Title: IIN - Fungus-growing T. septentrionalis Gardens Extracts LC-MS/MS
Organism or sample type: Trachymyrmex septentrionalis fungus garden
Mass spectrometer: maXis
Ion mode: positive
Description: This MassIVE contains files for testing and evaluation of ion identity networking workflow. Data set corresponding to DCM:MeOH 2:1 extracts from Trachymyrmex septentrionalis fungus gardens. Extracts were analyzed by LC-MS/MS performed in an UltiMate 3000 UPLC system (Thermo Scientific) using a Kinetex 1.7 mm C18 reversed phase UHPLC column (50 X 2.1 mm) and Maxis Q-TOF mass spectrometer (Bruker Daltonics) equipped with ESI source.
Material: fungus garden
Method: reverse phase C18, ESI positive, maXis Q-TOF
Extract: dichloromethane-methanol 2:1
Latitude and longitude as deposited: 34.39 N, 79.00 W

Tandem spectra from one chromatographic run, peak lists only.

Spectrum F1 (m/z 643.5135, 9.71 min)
138.912 2
151.088 3
152.091 3
177.089 100
178.091 15
179.101 7
180.119 2
181.925 3
184.048 4
191.105 4
193.120 51
194.115 5
201.040 2
201.173 3
202.072 3
209.150 4
221.025 3
235.195 4
265.172 5
266.186 3
309.123 2
337.166 4
337.243 40
338.220 3
338.252 10
339.259 4
353.277 6
384.810 3
399.103 3
497.373 12
497.404 12
498.365 8
498.397 5
499.373 5
640.455 3
641.436 2

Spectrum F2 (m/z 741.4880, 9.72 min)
96.103 16
231.082 9
249.044 11
263.120 9
277.144 15
293.064 11
299.227 12
308.681 14
309.159 9
372.067 12
411.152 12
455.248 8
465.397 13
473.845 13
477.018 11
497.239 10
511.301 10
520.323 11
530.371 10
550.238 10
567.333 9
575.417 14
575.468 12
576.455 9
577.446 11
633.396 14
647.620 9
701.435 17
701.504 12
702.425 11
702.489 16
722.560 12
739.494 100
739.559 80
739.702 13
741.485 99

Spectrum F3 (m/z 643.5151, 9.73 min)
98.100 6
123.088 5
177.087 100
177.191 4
178.093 17
179.049 3
179.102 4
180.102 4
192.240 4
193.067 4
193.125 52
209.150 8
234.160 3
235.155 7
265.184 18
266.167 3
287.220 4
337.234 33
338.243 11
338.286 3
339.243 4
353.182 5
353.227 4
353.278 9
357.374 4
410.306 3
422.215 5
497.250 4
497.358 13
497.391 9
497.447 5
498.322 4
498.411 16
499.397 4
641.324 8
641.541 3

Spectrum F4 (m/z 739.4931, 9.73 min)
156.097 6
158.162 9
185.075 7
198.933 6
198.995 6
201.163 9
207.063 7
218.152 7
233.117 7
238.079 12
249.069 7
276.151 8
283.054 10
300.107 7
335.268 7
358.993 6
406.337 6
423.102 6
567.255 7
568.226 8
591.221 7
606.438 9
623.415 16
624.409 6
625.399 9
655.380 6
679.457 6
679.563 7
681.535 6
701.433 15
701.515 14
702.570 7
720.545 6
737.462 9
737.518 6
739.501 100

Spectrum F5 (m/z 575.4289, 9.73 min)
117.947 76
119.983 47
165.149 81
173.115 100
189.161 45
207.184 42
233.185 69
239.061 80
251.050 48
254.181 54
293.142 37
310.300 51
322.275 44
323.148 63
351.136 29
351.165 68
394.082 34
403.378 66
405.168 32
428.324 64
435.398 42
443.291 57
444.292 45
463.301 88
464.294 44
477.414 50
502.959 58
515.426 47
517.416 38
518.425 47
527.342 51
572.064 47
572.402 41
572.546 34
573.378 92
573.542 47

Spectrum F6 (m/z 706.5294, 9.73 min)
122.002 13
136.996 9
177.091 18
181.796 13
183.079 10
195.012 14
203.106 13
204.110 9
219.156 9
248.055 11
260.145 9
266.192 10
267.937 11
271.007 13
301.066 11
306.075 10
327.078 11
337.247 12
362.200 20
382.195 14
429.238 10
436.278 10
439.288 9
464.303 10
472.445 11
474.327 10
483.290 13
535.443 19
590.461 12
592.366 11
594.434 25
604.489 13
604.609 11
643.512 10
703.549 10
706.530 100

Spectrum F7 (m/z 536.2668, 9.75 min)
111.033 20
115.073 16
123.117 15
129.067 20
131.092 30
133.979 20
139.054 17
151.146 17
163.109 16
164.119 18
174.149 16
177.082 14
189.018 19
195.124 19
199.966 23
219.182 15
236.133 15
243.201 14
261.234 24
281.303 16
282.281 100
283.279 34
295.216 27
318.793 59
319.800 21
361.797 13
363.792 31
367.401 14
379.790 20
381.799 14
381.833 13
406.792 13
408.792 15
426.796 20
426.871 14
453.794 23

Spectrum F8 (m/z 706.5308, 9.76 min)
165.105 10
181.114 13
195.002 20
201.154 9
227.117 12
231.155 17
237.215 8
260.118 9
278.120 10
290.211 14
299.021 9
306.134 8
306.173 16
319.089 10
344.186 20
352.110 9
372.249 10
386.237 12
410.211 12
450.345 13
461.077 9
475.794 12
482.238 22
550.308 9
550.370 9
550.410 8
563.518 9
566.317 10
577.395 9
592.435 12
594.387 41
595.447 8
605.312 12
703.465 9
704.481 11
706.532 100

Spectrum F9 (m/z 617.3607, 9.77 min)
107.062 6
163.109 8
164.948 9
203.126 8
219.172 100
220.133 7
220.158 7
220.182 6
230.091 7
246.217 6
257.063 7
259.164 6
261.164 6
267.925 7
292.148 7
319.136 7
330.995 8
331.956 6
333.116 8
336.118 16
338.125 9
351.127 16
352.131 15
393.971 7
403.162 9
413.980 7
449.728 8
475.186 9
478.763 7
519.998 6
533.943 7
540.014 19
552.290 7
558.004 6
573.469 6
615.570 8

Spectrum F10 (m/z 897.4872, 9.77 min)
107.047 4
149.058 15
150.066 4
163.111 17
164.121 4
203.141 5
205.125 18
213.090 5
219.178 12
231.123 5
249.123 5
260.133 4
287.160 5
311.113 6
323.146 5
415.175 21
445.169 4
456.991 4
471.240 6
563.145 4
563.226 100
564.228 39
565.234 10
565.271 4
619.292 70
620.292 34
621.295 6
675.344 50
676.346 10
677.352 11
712.279 6
729.310 5
731.406 5
731.449 7
732.434 9
880.897 4

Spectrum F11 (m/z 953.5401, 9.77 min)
149.055 11
163.109 22
205.120 16
269.151 7
287.143 9
330.172 12
367.154 10
397.152 9
404.180 7
415.167 11
416.190 9
460.298 8
471.246 12
513.226 7
527.310 17
528.346 9
563.116 8
563.226 100
563.337 7
564.233 62
565.235 23
619.301 57
619.543 7
620.296 39
675.347 52
676.350 32
677.349 10
729.279 13
731.330 9
731.406 38
732.376 11
732.418 29
732.468 19
767.363 8
768.301 7
951.932 8

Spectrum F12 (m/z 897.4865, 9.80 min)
107.052 14
149.039 18
149.071 16
163.101 18
164.109 17
205.116 20
219.094 19
297.170 15
415.167 24
457.272 14
513.272 15
563.214 100
563.355 31
564.207 63
564.279 14
565.209 14
619.275 81
619.366 30
619.406 38
620.253 29
620.295 38
620.348 24
621.279 21
621.319 16
675.325 44
675.361 48
675.399 23
675.435 18
675.496 39
676.312 24
676.348 31
676.383 37
731.538 13
732.576 15
823.338 15
880.500 15

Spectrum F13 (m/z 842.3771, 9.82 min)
107.052 38
124.090 20
149.064 22
159.077 13
163.108 42
163.132 28
205.110 24
205.161 14
219.162 19
285.081 13
311.129 16
323.181 15
415.182 26
416.116 15
417.308 13
457.211 16
458.126 16
461.261 13
521.300 13
543.181 14
563.241 100
563.337 24
564.159 13
564.204 23
619.174 13
619.225 18
619.262 38
619.301 61
619.365 32
619.395 28
620.270 22
620.311 28
620.372 19
621.344 13
675.302 26
711.337 15

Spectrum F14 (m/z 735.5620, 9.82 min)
153.111 17
163.124 31
233.131 17
251.137 23
255.197 14
297.235 15
325.218 17
363.219 14
364.326 17
391.231 63
391.312 44
391.342 27
392.275 27
392.328 18
408.942 17
409.311 17
409.361 18
521.341 34
521.390 100
521.497 19
522.367 34
522.520 16
577.571 29
595.393 20
605.468 18
623.413 23
623.461 14
624.383 17
652.515 17
679.416 17
732.330 25
732.374 31
732.433 27
732.591 25
733.442 38
733.486 18

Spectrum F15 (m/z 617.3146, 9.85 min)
161.129 7
172.112 6
191.151 8
219.173 100
219.219 20
220.183 29
246.102 8
269.162 9
319.006 7
319.114 6
334.125 12
335.085 10
336.130 14
338.112 8
339.136 6
343.220 6
350.136 6
351.071 6
351.132 30
352.143 10
433.164 8
476.181 7
478.224 11
540.006 8
540.136 6
551.283 7
558.028 10
570.312 7
589.877 8
591.306 6
595.225 11
615.371 6

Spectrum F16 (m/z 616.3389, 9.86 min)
144.054 8
163.090 12
165.059 9
167.980 10
217.092 11
219.163 100
219.215 9
220.166 33
221.175 15
221.198 9
252.963 10
259.162 18
273.098 10
287.244 10
289.103 16
297.143 11
307.109 8
317.065 10
317.090 8
332.259 8
333.093 38
336.120 14
338.108 15
351.111 30
378.272 9
403.144 9
477.824 8
477.868 13
551.262 12
569.253 8
590.325 9
595.206 11
612.225 9

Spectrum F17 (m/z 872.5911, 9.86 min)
113.033 5
139.060 5
171.080 8
180.127 8
188.085 7
205.180 7
218.078 6
231.201 8
314.173 7
316.220 5
318.229 5
328.152 5
331.171 9
335.248 8
362.189 7
364.220 7
420.181 7
443.249 5
617.117 7
632.960 5
646.332 6
651.289 5
704.354 6
719.461 8
760.428 6
760.478 8
787.580 5
812.574 14
812.680 5
813.538 9
814.572 7
815.522 5
825.836 6
869.435 5
870.563 12
872.589 100

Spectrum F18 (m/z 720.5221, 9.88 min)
194.985 41
204.104 36
260.104 45
278.098 49
278.143 51
278.183 73
324.121 61
324.182 93
327.045 29
391.267 31
395.211 42
436.225 33
437.233 33
452.256 44
452.371 32
453.053 38
454.284 50
496.229 51
496.263 51
496.318 39
496.362 67
497.266 47
548.343 53
549.404 31
579.320 54
579.493 38
593.470 59
608.359 100
608.400 87
608.455 62
608.517 97
609.297 46
609.348 87
609.408 66
609.479 38
717.463 35

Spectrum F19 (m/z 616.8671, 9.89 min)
117.119 9
124.070 13
135.077 9
147.091 22
190.915 9
207.092 8
219.179 100
219.227 7
220.186 10
228.015 9
231.165 9
259.174 12
289.144 10
333.068 8
333.098 8
333.129 11
333.996 7
334.123 8
337.182 9
343.206 11
351.104 10
351.133 14
355.118 8
364.301 7
423.094 8
423.180 11
466.852 8
478.254 13
501.508 8
527.241 8
540.249 8
555.500 9
576.234 7
589.304 9

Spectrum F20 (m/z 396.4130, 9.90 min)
130.146 46
130.156 70
158.989 62
169.003 66
212.947 100
255.814 26
285.122 44
291.948 74
312.301 24
340.275 44
340.352 88
340.393 37
341.342 82

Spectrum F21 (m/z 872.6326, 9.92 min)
105.054 5
131.033 4
180.111 4
184.104 6
216.180 6
226.081 4
236.182 4
242.131 4
243.106 6
274.148 6
288.154 4
316.142 5
333.242 4
334.168 5
344.133 3
350.167 6
362.153 9
486.377 4
509.458 4
588.364 4
589.408 5
623.474 5
624.429 4
674.960 4
678.521 5
707.081 4
758.487 5
760.506 5
810.655 4
812.602 11
812.796 4
813.624 5
813.831 5
830.014 6
870.603 18
872.627 100

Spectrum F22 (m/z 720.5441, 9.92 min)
157.121 10
157.146 7
171.137 9
195.006 15
195.172 7
214.123 8
260.130 9
278.103 8
306.119 7
324.150 21
352.145 7
384.158 7
385.155 7
390.263 12
436.228 10
436.263 15
452.317 17
453.222 26
454.204 8
454.286 11
496.297 26
497.287 17
547.409 9
548.398 13
549.371 9
551.474 7
566.373 8
579.245 9
579.363 10
593.380 16
594.365 14
608.415 33
608.511 12
609.433 8
610.391 7
720.549 100

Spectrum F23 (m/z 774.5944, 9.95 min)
141.122 14
158.983 9
161.132 14
189.165 9
219.169 69
220.175 14
223.058 13
232.130 11
267.079 21
293.144 12
293.204 20
305.181 18
318.196 10
327.067 14
349.262 11
359.038 11
453.202 16
455.295 10
478.391 9
497.345 10
511.355 100
512.332 42
512.380 35
513.335 10
513.370 13
513.431 12
555.425 33
556.406 19
556.470 14
568.413 19
581.383 9
704.490 11
715.013 11
715.535 15
759.549 20
774.588 80

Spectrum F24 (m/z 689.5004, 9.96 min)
205.083 4
218.107 2
225.107 3
235.130 3
252.045 3
253.094 4
297.210 3
308.151 3
319.052 4
353.103 3
372.113 3
402.135 3
421.248 2
440.195 3
447.291 3
454.226 2
465.245 9
466.245 3
467.259 5
475.324 3
521.355 2
523.127 3
577.374 25
578.374 13
579.400 5
620.293 3
629.298 2
633.310 2
633.444 4
650.981 4
669.424 3
686.454 3
686.495 6
687.348 4
687.500 4
689.503 100

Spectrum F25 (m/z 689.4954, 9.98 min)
174.912 2
178.097 1
194.057 2
229.115 2
241.069 3
243.222 2
272.125 1
307.021 2
349.125 2
353.123 5
354.109 2
419.233 2
447.241 2
454.225 2
465.155 1
465.209 2
465.252 6
468.257 3
523.116 2
540.029 2
565.371 2
575.243 2
577.211 1
577.376 26
578.376 6
579.376 2
580.374 2
581.386 2
584.957 2
593.376 2
610.392 1
629.467 1
681.687 2
687.434 2
687.584 1
689.504 100

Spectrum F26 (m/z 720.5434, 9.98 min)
122.109 10
125.132 9
135.112 16
147.115 10
187.079 9
195.006 51
202.986 13
210.079 11
234.159 10
235.152 14
251.015 12
260.120 15
278.142 30
279.185 10
280.150 13
306.144 20
326.138 9
327.075 15
346.272 18
393.036 10
400.243 14
436.272 12
453.212 10
496.297 18
536.073 10
548.400 11
550.429 12
550.457 9
579.367 16
608.414 43
609.424 25
619.474 10
626.342 10
659.575 12
660.611 10
720.551 100

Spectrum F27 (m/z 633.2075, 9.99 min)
138.136 16
159.081 20
165.982 22
167.998 29
187.112 37
187.139 14
188.123 14
201.133 24
203.084 39
229.152 20
232.104 21
243.166 21
245.133 19
259.157 15
270.017 19
284.240 13
298.031 24
300.231 14
340.080 30
354.101 100
355.105 26
356.089 16
356.120 12
363.153 12
396.137 74
397.155 25
410.170 45
410.262 14
411.165 25
418.905 12
432.966 14
466.236 61
530.384 19
631.427 16
631.478 19
633.200 63

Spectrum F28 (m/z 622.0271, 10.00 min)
125.992 1
204.971 1
267.938 1
269.936 1
287.951 1
289.943 1
290.929 1
291.932 1
311.944 1
329.958 1
331.952 3
332.933 1
333.939 1
349.961 1
351.957 1
353.957 1
354.938 1
373.961 1
393.968 3
394.972 1
395.965 1
411.979 1
413.974 2
414.954 1
415.968 3
416.964 1
455.983 4
457.978 1
475.991 3
477.989 7
478.987 1
540.003 13
541.001 2
558.015 5
559.033 1
622.030 100

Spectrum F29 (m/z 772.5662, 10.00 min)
101.069 7
135.110 11
137.043 7
166.080 7
179.093 9
194.127 18
207.137 11
219.162 7
223.994 8
247.031 10
267.150 7
335.219 68
336.221 21
349.234 12
371.180 8
377.250 7
378.264 13
378.292 8
389.180 8
391.282 85
419.120 7
463.312 8
487.010 8
495.789 11
512.369 8
519.365 16
520.339 7
533.388 7
575.423 11
576.426 10
660.427 8
732.069 9
732.978 7
769.525 8
771.011 13
772.569 100

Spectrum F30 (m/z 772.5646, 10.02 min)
101.064 8
111.051 9
132.987 10
145.046 11
175.133 8
194.997 7
207.133 23
211.091 10
223.086 10
257.192 8
285.091 7
293.180 11
321.195 8
334.166 9
335.221 56
338.100 7
340.319 8
343.218 11
355.207 8
378.265 11
391.083 7
391.283 56
392.282 9
403.035 7
409.240 9
434.773 10
441.142 7
455.285 9
519.361 43
520.473 8
660.444 9
687.456 7
751.158 10
770.521 8
771.046 8
772.571 100
